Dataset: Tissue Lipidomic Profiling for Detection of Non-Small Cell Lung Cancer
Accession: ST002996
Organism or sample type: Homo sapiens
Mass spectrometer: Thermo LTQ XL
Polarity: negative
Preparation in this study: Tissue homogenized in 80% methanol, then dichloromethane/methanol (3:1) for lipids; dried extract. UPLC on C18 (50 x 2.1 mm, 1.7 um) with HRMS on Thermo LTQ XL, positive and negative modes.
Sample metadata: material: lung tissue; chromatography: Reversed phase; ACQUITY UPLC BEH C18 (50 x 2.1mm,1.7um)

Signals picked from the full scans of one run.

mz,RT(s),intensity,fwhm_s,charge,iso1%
219.0519,988,6.4e4,41,-,-
139.0058,989,3.1e5,27,-,-
221.8783,989,5.4e4,26,-,-
635.2935,990,5.8e4,21,-,-
158.0713,990,5.3e4,46,-,-
181.0624,991,1.2e5,14,-,-
169.0861,991,5.6e4,45,-,-
131.0350,992,1.1e5,10,-,-
266.7644,995,1.1e5,57,-,-
187.0251,995,4.9e4,10,-,-
354.7046,997,6.4e4,43,-,-
125.0231,997,4.9e4,12,-,-
146.8973,998,5.7e4,45,-,-
219.8781,998,5.3e4,67,-,-
137.0232,999,2.8e5,13,-,-
155.8859,999,5.7e4,8,-,-
223.0619,1000,8.1e4,71,-,-
145.0510,1003,1.2e5,16,-,-
131.0350,1003,8.3e4,9,-,-
150.0297,1003,5.0e4,32,-,-
147.0299,1003,4.8e4,45,-,-
126.0184,1003,4.8e4,12,-,-
116.9272,1005,2.6e5,63,-,-
122.0347,1005,1.6e5,112,-,-
158.0712,1005,6.1e4,9,-,-
184.0617,1005,5.0e4,36,-,-
225.0611,1006,6.0e4,95,-,-
199.0616,1006,5.8e4,125,-,-
161.0095,1006,5.2e4,15,-,-
228.7982,1006,5.1e4,48,-,-
153.0294,1006,4.9e4,34,-,-
455.0690,1007,5.3e4,16,-,-
150.0185,1007,4.9e4,23,-,-
177.0184,1008,6.6e4,24,-,-
366.9401,1008,6.5e4,10,-,-
234.9291,1008,5.3e4,34,-,-
131.0349,1010,8.0e4,13,-,-
101.9323,1010,5.0e4,8,-,-
462.0639,1010,4.8e4,13,-,-
139.0058,1011,2.9e5,6,-,-
